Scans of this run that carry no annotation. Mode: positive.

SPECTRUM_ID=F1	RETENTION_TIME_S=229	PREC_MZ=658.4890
# mass	abundance [%]
88.113	1
133.064	2
133.086	1
177.089	29
459.255	4
459.280	1
538.780	1
580.781	2
640.458	1
656.363	1
658.485	100

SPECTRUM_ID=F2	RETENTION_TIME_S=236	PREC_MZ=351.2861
# mass	abundance [%]
74.095	1
95.084	1
104.994	2
109.069	1
131.086	2
149.130	1
161.095	1
177.168	2
211.206	1
246.878	1
251.235	1
333.311	6
351.285	100

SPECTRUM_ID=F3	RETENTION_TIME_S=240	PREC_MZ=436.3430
# mass	abundance [%]
71.085	2
113.130	2
149.022	67
167.032	13
261.148	5
279.157	8
316.893	2
363.169	4
391.282	53
418.336	2
419.377	3
436.341	100

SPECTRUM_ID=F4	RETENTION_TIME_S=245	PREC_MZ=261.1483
# mass	abundance [%]
98.976	100
99.976	11
99.987	11
139.999	8
140.955	10
141.013	10
149.023	3
158.995	14
159.029	36
159.998	3
160.039	26
178.960	7
218.978	12

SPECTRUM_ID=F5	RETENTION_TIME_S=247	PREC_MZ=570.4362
# mass	abundance [%]
133.064	5
133.083	3
177.090	63
371.206	10
413.262	7
521.414	1
553.427	2
570.437	100

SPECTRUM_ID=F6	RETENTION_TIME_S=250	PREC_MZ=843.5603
# mass	abundance [%]
100.112	6
184.073	14
185.076	3
674.435	1
675.439	7
783.409	1
807.572	33
825.581	46
843.572	100

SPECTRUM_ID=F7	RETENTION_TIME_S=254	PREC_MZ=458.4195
# mass	abundance [%]
70.069	2
88.076	100
88.113	74
93.065	2
315.182	13
320.873	13
398.287	5
398.306	10
409.325	15
428.296	15
458.421	59

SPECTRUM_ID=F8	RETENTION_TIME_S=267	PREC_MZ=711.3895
# mass	abundance [%]
59.062	5
612.430	1
651.254	1
651.741	2
653.333	3
711.388	100

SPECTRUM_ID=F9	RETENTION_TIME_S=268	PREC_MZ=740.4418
# mass	abundance [%]
88.077	1
88.112	9
184.072	8
283.109	1
339.172	2
369.183	1
447.167	1
541.211	2
597.264	1
597.280	1
620.724	1
653.336	25
667.345	3
681.443	1
681.495	1
704.770	1
723.414	2
740.438	100

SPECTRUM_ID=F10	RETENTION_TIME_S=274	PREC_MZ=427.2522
# mass	abundance [%]
164.984	12
178.963	1
178.999	19
180.980	5
194.993	5
196.972	2
197.010	1
198.989	2
210.992	2
213.004	1
247.062	9
261.079	2
263.061	3
295.086	1
329.141	4
344.983	3
367.322	2
410.374	1
427.250	100

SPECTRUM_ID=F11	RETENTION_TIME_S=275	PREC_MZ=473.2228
# mass	abundance [%]
147.019	12
147.115	4
165.029	6
210.990	3
229.000	4
305.032	5
361.095	10
361.190	5
417.158	100
417.254	2
473.221	41

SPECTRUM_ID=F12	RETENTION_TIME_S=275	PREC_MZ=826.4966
# mass	abundance [%]
184.072	4
185.075	1
390.161	2
608.329	3
808.576	16
823.810	1
826.497	100

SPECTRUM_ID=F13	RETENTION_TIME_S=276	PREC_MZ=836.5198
# mass	abundance [%]
184.073	4
219.173	1
400.156	1
400.179	1
618.302	1
618.330	1
618.361	1
651.539	1
653.449	3
653.523	1
706.384	1
763.456	1
777.445	9
818.535	3
818.570	4
819.496	3
826.492	1
833.902	1
836.519	100

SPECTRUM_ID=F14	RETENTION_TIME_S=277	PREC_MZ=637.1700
# mass	abundance [%]
315.056	2
328.975	6
417.082	5
463.058	3
479.080	9
525.178	4
581.105	100
581.246	9
620.287	2
621.305	3
637.167	58

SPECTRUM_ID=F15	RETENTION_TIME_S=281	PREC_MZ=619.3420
# mass	abundance [%]
147.115	16
279.118	36
335.176	47
397.066	26
431.132	71
453.117	100
509.178	92
565.255	56
587.465	21

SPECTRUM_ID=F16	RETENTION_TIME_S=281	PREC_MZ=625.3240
# mass	abundance [%]
215.142	2
223.051	10
271.205	4
279.114	8
335.176	7
397.058	3
453.121	15
509.184	54
512.193	4
513.194	5
565.247	100
569.254	4
625.322	40

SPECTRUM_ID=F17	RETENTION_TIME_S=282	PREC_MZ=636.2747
# mass	abundance [%]
109.101	3
184.072	4
219.174	2
223.051	17
271.200	9
279.115	3
431.144	14
453.129	17
507.174	15
509.183	55
565.249	19
619.304	20
619.433	12
621.300	100

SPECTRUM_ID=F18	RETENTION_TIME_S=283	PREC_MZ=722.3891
# mass	abundance [%]
100.112	4
102.128	24
335.176	3
433.153	2
453.121	2
509.183	8
565.247	6
621.310	100
623.314	2

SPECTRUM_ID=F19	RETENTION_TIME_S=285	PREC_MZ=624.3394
# mass	abundance [%]
223.051	13
224.054	14
225.057	10
272.208	12
273.211	8
279.113	9
280.117	14
281.120	12
336.180	13
337.182	13
338.185	8
434.157	6
435.159	13
436.162	11
454.125	9
455.128	22
456.130	23
510.187	13
511.190	64
512.193	100
567.253	25
568.256	79

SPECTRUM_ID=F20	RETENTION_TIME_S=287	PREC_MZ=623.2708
# mass	abundance [%]
223.051	18
224.055	14
225.057	6
271.205	9
272.208	13
273.211	8
279.114	14
280.117	16
281.120	11
335.176	9
336.180	16
337.182	13
434.157	11
435.159	12
453.122	6
454.126	21
455.128	27
509.184	8
510.188	52
511.191	100
566.249	20
567.253	76

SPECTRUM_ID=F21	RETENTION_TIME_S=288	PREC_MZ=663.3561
# mass	abundance [%]
184.074	12
185.077	4
215.146	3
223.052	7
243.175	2
271.205	7
279.112	9
297.123	4
335.176	10
397.055	4
453.123	9
509.185	48
525.895	3
543.908	2
565.246	29
566.252	3
621.309	100
622.314	13
643.290	56
663.354	64

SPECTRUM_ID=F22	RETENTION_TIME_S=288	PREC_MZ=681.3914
# mass	abundance [%]
215.142	4
223.051	8
241.194	2
271.205	11
279.114	12
335.177	18
397.059	3
453.122	18
509.184	57
565.247	59
619.310	2
621.308	100

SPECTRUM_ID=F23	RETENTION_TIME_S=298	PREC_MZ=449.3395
# mass	abundance [%]
59.062	100
59.085	2
109.103	2
151.147	2
227.161	3
239.147	3
291.262	2
315.274	2
350.351	3
359.180	3
375.323	3
389.337	5
407.224	2
417.360	3
417.373	9
419.262	3
431.324	3
431.390	10
431.438	3

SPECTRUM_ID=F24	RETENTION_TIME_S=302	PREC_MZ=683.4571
# mass	abundance [%]
59.062	7
223.051	1
336.183	1
454.123	1
455.128	1
500.452	1
509.177	2
510.188	3
511.190	5
545.280	2
566.254	3
567.252	5
621.309	4
622.311	7
623.265	1
623.314	41
624.314	1
624.427	1
643.293	11
683.461	100

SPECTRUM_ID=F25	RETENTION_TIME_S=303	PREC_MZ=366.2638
# mass	abundance [%]
88.076	48
88.113	100
279.092	2
284.293	4
366.265	7

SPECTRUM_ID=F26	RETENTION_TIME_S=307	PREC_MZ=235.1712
# mass	abundance [%]
57.072	10
123.044	2
138.916	2
175.047	1
179.105	18
217.191	2
219.134	4
220.121	2
235.168	100

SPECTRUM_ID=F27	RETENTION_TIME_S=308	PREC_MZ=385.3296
# mass	abundance [%]
55.057	12
59.062	3
71.093	8
95.087	2
101.060	5
111.043	23
115.077	26
129.052	26
143.068	45
174.972	6
280.900	15
324.333	4
343.310	4
353.307	33
385.335	100

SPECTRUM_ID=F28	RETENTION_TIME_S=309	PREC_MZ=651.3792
# mass	abundance [%]
59.064	1
141.067	1
147.082	1
159.079	3
164.963	1
177.093	1
251.047	4
307.109	9
328.978	1
363.173	20
417.093	1
419.234	7
475.292	4
479.079	1
581.105	20
591.303	1
606.317	1
633.558	1
634.343	2
651.379	100

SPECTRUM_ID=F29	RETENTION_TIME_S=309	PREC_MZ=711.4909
# mass	abundance [%]
59.064	100
88.114	18
321.236	20
526.460	13
528.466	85
651.830	14
652.439	35
652.462	12

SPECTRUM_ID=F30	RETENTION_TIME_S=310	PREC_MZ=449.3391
# mass	abundance [%]
59.062	100
95.085	2
149.129	3
184.075	3
263.199	2
298.285	4
317.176	3
350.341	16
375.321	4
408.335	8
413.377	3
417.373	7
431.395	15
431.424	7

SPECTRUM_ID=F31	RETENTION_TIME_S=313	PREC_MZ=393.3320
# mass	abundance [%]
57.074	3
58.074	1
71.087	4
95.087	2
123.117	1
149.022	37
150.026	31
151.027	28
151.150	1
167.035	6
168.036	6
169.038	5
184.072	9
184.081	3
262.153	2
280.161	2
281.164	3
343.344	1
363.249	2
365.267	2
375.358	3
393.333	100

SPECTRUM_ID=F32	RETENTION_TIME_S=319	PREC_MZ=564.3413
# mass	abundance [%]
203.141	3
217.158	2
219.173	75
260.163	29
346.174	45
564.341	100

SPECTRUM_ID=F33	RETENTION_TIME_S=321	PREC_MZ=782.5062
# mass	abundance [%]
132.137	1
184.073	13
217.158	1
219.174	6
260.164	4
303.170	2
346.174	4
541.476	3
542.326	1
564.343	5
577.514	1
599.497	2
642.433	1
664.473	1
665.466	6
723.489	3
723.536	2
724.542	24
753.508	1
764.557	23
779.955	1
782.506	100

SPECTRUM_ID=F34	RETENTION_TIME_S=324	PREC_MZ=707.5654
# mass	abundance [%]
88.112	1
184.070	1
494.489	1
500.479	1
518.494	1
523.508	1
524.499	14
621.342	2
648.490	23
705.302	2
707.564	100

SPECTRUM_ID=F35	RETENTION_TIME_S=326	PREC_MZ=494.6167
# mass	abundance [%]
270.245	57
365.168	100
374.934	51
413.270	71
434.813	36
453.401	93
474.904	19
477.298	76

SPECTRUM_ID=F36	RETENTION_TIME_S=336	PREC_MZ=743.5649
# mass	abundance [%]
184.072	3
185.076	1
538.519	1
560.499	17
684.490	19
743.563	100

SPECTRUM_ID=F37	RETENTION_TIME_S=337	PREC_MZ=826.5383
# mass	abundance [%]
184.072	28
808.582	100

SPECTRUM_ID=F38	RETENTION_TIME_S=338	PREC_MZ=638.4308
# mass	abundance [%]
88.076	7
88.113	35
223.049	2
279.118	6
335.174	1
433.153	1
439.204	3
453.118	6
495.268	4
509.183	17
551.327	8
565.249	12
621.306	61
638.430	100

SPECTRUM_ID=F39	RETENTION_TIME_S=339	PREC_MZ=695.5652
# mass	abundance [%]
280.262	1
482.486	2
488.482	3
506.487	2
512.499	15
580.535	1
610.319	3
636.490	34
693.310	1
695.564	100

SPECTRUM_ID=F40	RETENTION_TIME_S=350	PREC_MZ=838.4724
# mass	abundance [%]
184.072	36
185.076	2
653.538	4
655.583	8
725.558	4
726.554	2
753.522	2
778.501	10
778.537	2
779.530	3
779.575	6
780.494	3
780.554	14
806.568	2
820.620	74
835.923	2
838.476	100

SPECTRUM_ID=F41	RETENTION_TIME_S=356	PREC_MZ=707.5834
# mass	abundance [%]
184.073	30
185.075	14
186.077	14
187.080	4
188.082	1
689.570	3
707.584	100

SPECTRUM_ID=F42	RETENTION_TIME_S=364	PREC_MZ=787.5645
# mass	abundance [%]
184.073	11
185.074	2
478.331	1
544.500	1
573.490	2
595.471	3
598.492	1
604.494	4
604.522	1
666.487	1
668.492	3
719.456	1
725.563	1
726.564	2
727.468	1
727.562	12
728.474	10
729.588	1
731.348	1
769.586	1
778.540	2
787.553	100

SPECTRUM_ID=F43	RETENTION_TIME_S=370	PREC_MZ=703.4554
# mass	abundance [%]
184.073	100
685.564	3
703.453	33

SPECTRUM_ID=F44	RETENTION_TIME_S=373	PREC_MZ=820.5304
# mass	abundance [%]
104.107	3
162.954	1
184.072	33
198.088	6
637.458	1
739.567	1
761.447	16
812.576	4
820.528	100

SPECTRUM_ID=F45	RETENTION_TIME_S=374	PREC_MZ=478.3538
# mass	abundance [%]
88.077	100
88.113	99
149.019	2
478.348	90

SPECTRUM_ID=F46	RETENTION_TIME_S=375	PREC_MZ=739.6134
# mass	abundance [%]
146.981	2
556.504	59
680.497	100

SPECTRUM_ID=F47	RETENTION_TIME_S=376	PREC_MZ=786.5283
# mass	abundance [%]
146.981	1
184.073	14
185.075	2
186.076	1
207.997	6
579.533	3
581.482	1
601.511	1
603.472	4
699.496	1
726.551	1
726.588	1
727.466	13
756.564	1
786.533	100

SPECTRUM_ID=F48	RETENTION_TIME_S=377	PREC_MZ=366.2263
# mass	abundance [%]
88.076	70
88.113	100
284.293	3
366.224	30

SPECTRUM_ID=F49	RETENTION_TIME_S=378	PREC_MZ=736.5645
# mass	abundance [%]
184.072	13
185.073	1
186.079	1
294.278	1
387.283	1
469.802	2
470.308	1
516.510	5
517.515	2
534.519	5
535.523	1
595.504	1
677.517	1
696.453	2
707.019	4
707.526	4
718.655	1
734.199	2
734.698	1
736.562	100

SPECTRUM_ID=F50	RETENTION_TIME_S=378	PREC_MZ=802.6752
# mass	abundance [%]
86.097	6
184.072	5
198.088	3
219.172	1
619.460	1
715.456	1
731.601	3
742.582	1
743.459	3
772.517	1
773.021	1
784.578	1
800.099	1
802.675	100

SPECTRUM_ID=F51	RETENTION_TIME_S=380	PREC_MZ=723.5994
# mass	abundance [%]
171.079	3
184.072	4
185.075	2
186.077	2
265.118	1
359.256	1
360.258	1
365.261	3
510.526	1
517.246	2
540.530	11
573.310	4
629.377	5
664.522	20
667.355	5
667.408	1
721.543	1
723.594	100

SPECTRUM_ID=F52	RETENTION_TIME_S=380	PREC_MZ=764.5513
# mass	abundance [%]
184.073	19
579.533	58
623.501	8
764.554	100

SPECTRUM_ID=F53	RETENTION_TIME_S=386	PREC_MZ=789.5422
# mass	abundance [%]
184.072	10
478.327	9
479.332	2
502.327	7
526.327	8
527.337	1
575.505	6
576.509	1
580.536	1
597.484	7
599.500	2
604.532	2
605.496	1
606.511	3
661.422	3
661.925	3
721.475	3
730.483	4
737.438	2
760.046	1
780.555	4
789.543	100

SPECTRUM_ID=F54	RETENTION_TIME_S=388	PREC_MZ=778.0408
# mass	abundance [%]
125.000	1
184.072	68
478.328	12
479.330	4
502.327	11
503.332	5
552.338	3
575.499	3
576.504	3
579.531	47
637.514	4
637.924	2
649.424	4
649.923	6
776.047	2
776.078	1
778.043	100

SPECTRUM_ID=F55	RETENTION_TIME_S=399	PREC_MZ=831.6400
# mass	abundance [%]
146.981	5
626.522	8
647.499	14
648.502	95
771.491	9
772.495	100
828.889	4
831.650	9

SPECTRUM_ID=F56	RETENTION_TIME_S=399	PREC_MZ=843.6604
# mass	abundance [%]
71.075	1
86.097	7
184.073	2
198.088	3
626.519	1
647.497	1
648.501	3
660.505	2
771.499	1
772.503	1
772.582	9
784.491	4
784.585	1
785.585	15
830.562	3
831.568	1
840.911	1
843.656	100

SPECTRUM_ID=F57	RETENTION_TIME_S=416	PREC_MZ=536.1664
# mass	abundance [%]
73.048	2
147.065	12
149.044	3
207.031	2
221.083	6
223.062	3
225.043	2
265.017	4
281.050	83
297.080	2
299.061	18
324.981	2
326.964	13
341.017	10
344.977	2
359.027	3
415.035	23
503.107	37
519.136	25
536.164	100

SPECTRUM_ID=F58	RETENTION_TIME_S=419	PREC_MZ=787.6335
# mass	abundance [%]
125.000	4
184.073	100
185.076	32
785.064	7

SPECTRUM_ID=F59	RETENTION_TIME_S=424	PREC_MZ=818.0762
# mass	abundance [%]
184.072	19
502.328	4
503.331	2
506.359	8
507.362	4
526.325	5
527.331	2
552.346	1
603.527	1
604.531	1
627.531	1
628.534	1
656.622	2
675.438	2
675.940	5
676.438	1
759.531	2
760.580	5
766.465	1
790.471	1
815.956	1
818.074	100

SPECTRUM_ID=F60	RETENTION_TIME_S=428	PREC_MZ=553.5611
# mass	abundance [%]
252.267	6
253.271	5
264.267	54
265.271	57
282.278	7
283.281	8
505.516	4
517.516	13
535.526	100

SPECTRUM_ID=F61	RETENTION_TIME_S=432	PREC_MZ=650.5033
# mass	abundance [%]
334.241	23
352.251	11
370.263	1
394.260	3
510.530	1
540.536	1
542.469	1
558.541	2
560.468	1
572.472	3
590.473	1
602.480	1
618.560	1
632.488	1
650.500	100

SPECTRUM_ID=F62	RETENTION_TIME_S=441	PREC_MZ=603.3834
# mass	abundance [%]
81.069	26
177.163	44
223.051	14
263.257	31
267.262	23
269.232	31
271.207	31
279.114	89
287.233	24
299.260	14
335.178	99
525.893	79
543.472	22
543.925	11
585.517	100
585.557	46

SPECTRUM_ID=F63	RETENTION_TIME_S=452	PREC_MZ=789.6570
# mass	abundance [%]
125.000	5
184.073	100
185.076	37
787.072	9

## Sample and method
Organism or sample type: Ovis aries
Study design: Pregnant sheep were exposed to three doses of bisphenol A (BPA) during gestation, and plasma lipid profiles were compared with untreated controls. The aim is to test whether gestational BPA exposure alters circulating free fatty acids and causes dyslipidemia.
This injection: treatment: gestational BPA; material: plasma; dose: high
Project: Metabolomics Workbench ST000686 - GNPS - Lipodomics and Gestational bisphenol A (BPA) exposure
